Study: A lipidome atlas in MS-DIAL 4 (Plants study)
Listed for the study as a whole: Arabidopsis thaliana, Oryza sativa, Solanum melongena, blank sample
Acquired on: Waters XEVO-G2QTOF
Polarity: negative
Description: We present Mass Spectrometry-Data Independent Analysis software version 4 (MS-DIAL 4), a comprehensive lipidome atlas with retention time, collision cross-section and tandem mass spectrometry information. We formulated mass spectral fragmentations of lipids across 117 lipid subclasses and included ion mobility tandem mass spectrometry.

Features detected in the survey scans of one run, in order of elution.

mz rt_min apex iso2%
136.051 8.17 3.5e2 -
680.603 8.17 2.7e2 -
134.894 8.17 2.3e2 -
187.940 8.17 2.7e2 -
134.036 8.17 3.2e2 -
197.808 8.18 4.3e2 -
255.821 8.18 2.8e2 -
112.987 8.18 2.6e2 -
257.820 8.18 2.3e2 -
219.847 8.19 3.9e2 -
110.035 8.19 3.4e2 -
195.813 8.19 2.8e2 -
320.719 8.19 2.7e2 -
150.070 8.19 2.9e2 -
115.922 8.19 2.7e2 -
148.052 8.20 3.4e2 -
671.471 8.20 5.4e2 -
146.966 8.20 3.6e2 -
226.897 8.20 3.5e2 -
221.843 8.20 2.6e2 -
255.824 8.21 4.1e2 -
257.817 8.22 3.7e2 -
669.451 8.22 3.3e2 -
257.823 8.22 3.6e2 -
485.287 8.22 3.6e2 -
696.474 8.22 2.9e2 -
144.920 8.22 2.9e2 -
121.037 8.22 2.8e2 -
134.034 8.23 3.2e2 -
127.046 8.23 2.8e2 -
123.054 8.23 4.5e2 -
125.035 8.23 3.4e2 -
693.448 8.24 6.1e2 -
320.713 8.24 3.5e2 -
159.977 8.24 6.9e2 -
120.053 8.24 2.4e2 -
124.049 8.25 5.7e2 -
195.807 8.25 2.9e2 -
199.806 8.25 2.5e2 -
144.884 8.25 6.0e2 -
694.453 8.25 4.4e2 -
144.924 8.25 3.0e2 -
122.038 8.26 2.6e2 -
142.883 8.27 3.9e2 -
102.933 8.27 2.5e2 -
116.928 8.28 2.3e2 -
136.050 8.28 3.4e2 -
137.034 8.28 3.3e2 -
160.890 8.28 2.5e2 -
693.619 8.29 4.2e2 -
243.949 8.29 3.4e2 -
187.944 8.29 4.5e2 -
197.809 8.29 3.7e2 -
694.459 8.29 3.3e2 -
720.638 8.29 2.4e2 -
231.934 8.30 5.6e2 -
115.921 8.30 2.8e2 -
245.948 8.31 3.8e2 -
221.842 8.31 3.1e2 -
694.632 8.31 3.0e2 -
671.475 8.31 4.4e2 -
123.057 8.31 4.2e2 -
719.639 8.32 4.1e2 -
148.049 8.32 3.2e2 -
107.026 8.32 2.4e2 -
693.446 8.33 5.1e2 -
134.034 8.33 3.6e2 -
694.620 8.33 3.3e2 -
231.931 8.33 5.0e2 -
257.819 8.33 2.9e2 -
123.055 8.34 4.2e2 -
693.623 8.35 6.4e2 -
197.810 8.35 5.5e2 -
156.893 8.35 2.4e2 -
110.039 8.35 2.6e2 -
144.882 8.36 4.7e2 -
124.053 8.36 5.8e2 -
197.806 8.36 2.7e2 -
137.012 8.36 2.4e2 -
142.883 8.37 4.5e2 -
127.051 8.37 4.1e2 -
137.036 8.37 3.2e2 -
590.605 8.37 3.1e2 -
130.041 8.37 3.8e2 -
122.038 8.37 2.3e2 -
694.625 8.37 3.7e2 -
110.034 8.37 3.2e2 -
255.820 8.37 3.1e2 -
174.958 8.39 2.7e2 -
159.893 8.39 2.4e2 -
695.471 8.39 5.2e2 -
322.713 8.39 2.9e2 -
199.807 8.40 2.8e2 -
159.977 8.40 5.9e2 -
197.810 8.40 4.8e2 -
150.070 8.40 4.0e2 -
671.468 8.40 3.6e2 -
148.051 8.41 3.0e2 -
144.923 8.41 2.9e2 -
377.276 8.42 2.9e2 -
245.950 8.42 2.7e2 -
320.713 8.42 3.1e2 -
669.459 8.43 3.6e2 -
137.010 8.43 3.5e2 -
938.533 8.43 3.9e2 -
156.980 8.43 3.0e2 -
123.054 8.44 4.9e2 -
130.038 8.44 2.4e2 -
195.815 8.45 2.9e2 -
160.890 8.45 2.9e2 -
127.053 8.45 2.8e2 -
257.820 8.45 2.8e2 -
694.452 8.45 2.7e2 -
136.050 8.45 3.5e2 -
669.441 8.45 2.7e2 -
125.035 8.45 2.6e2 -
144.879 8.46 4.9e2 -
159.980 8.46 4.0e2 -
142.882 8.46 4.5e2 -
112.984 8.46 3.5e2 -
110.039 8.47 5.4e2 -
245.946 8.47 2.9e2 -
137.035 8.47 3.0e2 -
696.476 8.47 2.5e2 -
671.471 8.48 5.1e2 -
187.944 8.48 3.5e2 -
243.953 8.48 2.8e2 -
146.878 8.48 2.7e2 -
159.977 8.48 5.6e2 -
257.815 8.49 2.9e2 -
123.057 8.49 4.0e2 -
166.061 8.49 3.6e2 -
255.825 8.49 3.6e2 -
221.843 8.50 5.0e2 -
937.546 8.50 2.9e2 -
127.051 8.50 4.0e2 -
102.932 8.51 2.7e2 -
159.894 8.51 2.6e2 -
146.963 8.52 3.1e2 -
255.819 8.52 2.9e2 -
693.454 8.52 5.1e2 -
134.037 8.52 4.3e2 -
136.049 8.52 2.6e2 -
231.934 8.54 4.4e2 -
224.901 8.54 3.2e2 -
696.455 8.54 2.9e2 -
112.985 8.54 2.4e2 -
187.941 8.55 4.9e2 -
124.052 8.55 5.2e2 -
101.934 8.55 4.4e2 -
221.835 8.55 3.6e2 -
137.009 8.55 2.4e2 -
134.034 8.56 4.1e2 -
694.456 8.56 2.3e2 -
136.053 8.56 4.4e2 -
144.923 8.56 3.3e2 -
148.051 8.57 2.8e2 -
245.949 8.57 3.4e2 -
201.953 8.57 3.4e2 -
119.948 8.57 2.7e2 -
146.965 8.57 2.4e2 -
134.036 8.57 2.5e2 -
707.635 8.58 4.2e2 -
197.808 8.58 3.3e2 -
231.930 8.58 4.2e2 -
110.043 8.58 2.6e2 -
691.436 8.58 2.6e2 -
159.979 8.59 4.2e2 -
226.903 8.59 2.9e2 -
951.531 8.59 2.5e2 -
110.036 8.59 4.4e2 -
255.824 8.59 3.6e2 -
669.458 8.59 3.2e2 -
219.845 8.60 5.9e2 -
696.473 8.60 3.1e2 -
112.998 8.60 2.5e2 -
257.822 8.60 4.9e2 -
197.809 8.60 4.5e2 -
150.068 8.61 3.8e2 -
162.895 8.62 2.8e2 -
937.536 8.62 2.8e2 -
951.502 8.62 2.6e2 -
671.466 8.62 4.7e2 -
120.056 8.62 3.3e2 -
693.455 8.63 3.6e2 -
195.809 8.63 5.1e2 -
148.053 8.63 3.4e2 -
232.930 8.63 2.7e2 -
102.932 8.64 2.9e2 -
231.933 8.65 6.2e2 -
138.065 8.65 2.3e2 -
697.484 8.65 2.8e2 -
159.977 8.65 6.3e2 -
693.443 8.66 4.0e2 -
139.049 8.66 3.8e2 -
101.938 8.66 2.8e2 -
159.974 8.66 4.8e2 -
134.037 8.66 2.7e2 -
144.924 8.66 2.6e2 -
204.937 8.66 2.5e2 -
134.033 8.67 4.2e2 -
219.846 8.67 3.8e2 -
123.056 8.68 4.4e2 -
195.813 8.68 3.9e2 -
136.050 8.69 3.8e2 -
137.029 8.69 3.5e2 -
249.977 8.69 3.0e2 -
245.951 8.70 4.6e2 -
255.824 8.70 4.4e2 -
148.052 8.70 3.7e2 -
111.019 8.70 2.6e2 -
938.530 8.71 3.3e2 -
669.447 8.71 3.3e2 -
219.847 8.71 3.4e2 -
255.820 8.72 4.0e2 -
195.810 8.72 3.3e2 -
204.933 8.72 6.4e2 -
142.880 8.72 2.6e2 -
197.806 8.72 3.5e2 -
156.982 8.72 2.3e2 -
113.035 8.73 2.3e2 -
106.041 8.74 5.0e2 -
121.040 8.74 2.4e2 -
127.053 8.74 4.2e2 -
125.036 8.74 3.3e2 -
144.926 8.75 3.6e2 -
257.822 8.75 4.4e2 -
137.036 8.75 3.9e2 -
243.952 8.75 2.4e2 -
150.065 8.76 4.2e2 -
219.850 8.76 3.8e2 -
123.053 8.76 3.1e2 -
722.649 8.76 2.9e2 -
245.944 8.76 5.3e2 -
110.033 8.77 4.2e2 -
187.941 8.77 5.4e2 -
136.051 8.78 4.3e2 -
148.053 8.78 3.1e2 -
201.953 8.78 2.4e2 -
996.792 8.78 3.7e2 -
937.543 8.79 3.8e2 -
112.982 8.79 3.6e2 -
101.935 8.79 3.0e2 -
255.822 8.79 6.8e2 -
245.947 8.79 2.4e2 -
201.958 8.79 2.4e2 -
938.551 8.80 6.5e2 -
721.647 8.80 6.4e2 -
219.844 8.80 5.2e2 -
182.838 8.80 3.0e2 -
954.789 8.80 2.6e2 -
226.899 8.80 2.5e2 -
691.433 8.80 3.8e2 -
162.893 8.80 2.7e2 -
221.841 8.81 3.2e2 -
139.050 8.81 3.1e2 -
134.037 8.81 2.8e2 -
819.526 8.81 3.6e2 -
940.546 8.81 2.9e2 -
161.891 8.81 2.4e2 -
320.715 8.82 2.5e2 -
257.820 8.82 4.4e2 -
195.810 8.82 2.7e2 -
791.509 8.83 4.5e2 -
954.496 8.83 3.1e2 -
672.465 8.83 2.9e2 -
692.438 8.83 2.5e2 -
146.966 8.83 3.7e2 -
792.499 8.83 3.5e2 -
150.067 8.83 3.0e2 -
201.949 8.83 2.5e2 -
669.448 8.83 7.0e2 -
696.471 8.83 5.7e2 -
694.448 8.83 5.0e2 -
722.661 8.83 4.1e2 -
148.054 8.83 3.2e2 -
154.064 8.83 2.8e2 -
137.005 8.83 2.5e2 -
187.937 8.84 4.2e2 -
142.884 8.85 4.9e2 -
257.816 8.85 2.6e2 -
721.646 8.85 6.2e2 -
377.273 8.85 3.3e2 -
981.588 8.85 2.7e2 -
940.525 8.86 3.3e2 -
123.053 8.86 3.1e2 -
671.471 8.86 6.6e2 -
939.541 8.86 6.4e2 -
124.052 8.86 5.6e2 -
144.881 8.86 5.3e2 -
670.454 8.86 2.9e2 -
134.036 8.86 2.8e2 -
121.041 8.86 5.5e2 -
258.899 8.86 3.8e2 -
164.838 8.86 2.7e2 -
144.922 8.86 2.6e2 -
255.825 8.87 6.0e2 -
142.882 8.87 4.7e2 -
162.893 8.87 3.3e2 -
696.478 8.87 2.3e2 -
485.276 8.88 4.5e2 -
240.875 8.88 3.3e2 -
231.931 8.89 6.1e2 -
219.843 8.89 4.4e2 -
142.886 8.89 3.1e2 -
160.892 8.89 2.6e2 -
110.041 8.89 3.6e2 -
693.446 8.89 4.8e2 -
951.524 8.90 4.0e2 -
669.463 8.90 3.7e2 -
127.049 8.91 3.4e2 -
231.931 8.91 5.1e2 -
142.881 8.91 3.9e2 -
110.038 8.91 2.6e2 -
249.980 8.92 2.4e2 -
951.508 8.92 7.0e2 -
197.811 8.92 3.8e2 -
144.922 8.92 3.1e2 -
792.508 8.92 2.9e2 -
954.531 8.92 2.9e2 -
156.977 8.93 2.3e2 -
897.782 8.93 3.5e2 -
102.934 8.93 2.6e2 -
259.819 8.94 3.5e2 -
148.051 8.94 3.6e2 -
224.895 8.94 2.7e2 -
137.035 8.95 3.5e2 -
669.452 8.95 2.8e2 -
150.067 8.95 2.5e2 -
195.805 8.95 2.3e2 -
695.464 8.96 3.8e2 -
485.280 8.96 2.9e2 -
159.973 8.97 5.1e2 -
693.445 8.97 3.7e2 -
243.899 8.97 3.4e2 -
190.887 8.97 2.4e2 -
693.455 8.98 3.2e2 -
187.943 8.98 3.6e2 -
122.035 8.98 3.3e2 -
106.040 8.99 4.7e2 -
136.050 8.99 3.9e2 -
819.525 8.99 3.4e2 -
953.517 8.99 5.8e2 -
123.058 8.99 3.2e2 -
226.899 8.99 3.0e2 -
320.720 8.99 2.8e2 -
696.474 9.00 3.2e2 -
791.498 9.00 3.3e2 -
669.464 9.00 5.3e2 -
322.715 9.00 2.8e2 -
159.976 9.01 6.5e2 -
221.843 9.01 3.1e2 -
107.025 9.01 2.6e2 -
130.992 9.01 3.1e2 -
693.458 9.02 5.2e2 -
255.823 9.02 2.9e2 -
145.049 9.02 2.9e2 -
110.035 9.02 3.4e2 -
938.540 9.02 3.3e2 -
187.943 9.02 3.8e2 -
150.067 9.02 3.5e2 -
134.038 9.03 3.6e2 -
137.037 9.03 2.9e2 -
671.453 9.03 2.8e2 -
694.448 9.03 2.6e2 -
146.966 9.03 4.9e2 -
101.932 9.03 3.6e2 -
112.999 9.04 3.0e2 -
195.809 9.04 2.6e2 -
124.051 9.04 5.4e2 -
121.041 9.06 2.4e2 -
162.067 9.06 2.3e2 -
695.464 9.06 4.8e2 -
197.808 9.06 3.9e2 -
255.819 9.07 4.5e2 -
693.450 9.07 4.6e2 -
231.935 9.08 6.0e2 -
137.033 9.08 3.0e2 -
199.803 9.08 2.7e2 -
127.051 9.08 3.7e2 -
257.820 9.09 5.5e2 -
123.057 9.09 3.3e2 -
146.970 9.09 2.5e2 -
127.048 9.09 2.4e2 -
101.935 9.09 3.6e2 -
142.884 9.10 3.5e2 -
377.276 9.10 2.5e2 -
136.050 9.11 4.9e2 -
123.055 9.11 4.0e2 -
146.922 9.11 2.6e2 -
142.881 9.12 2.7e2 -
137.036 9.12 2.5e2 -
148.051 9.12 4.1e2 -
150.069 9.13 3.2e2 -
257.823 9.13 2.9e2 -
144.922 9.13 4.1e2 -
182.837 9.13 3.2e2 -
219.846 9.14 3.2e2 -
322.717 9.15 3.0e2 -
134.035 9.15 3.7e2 -
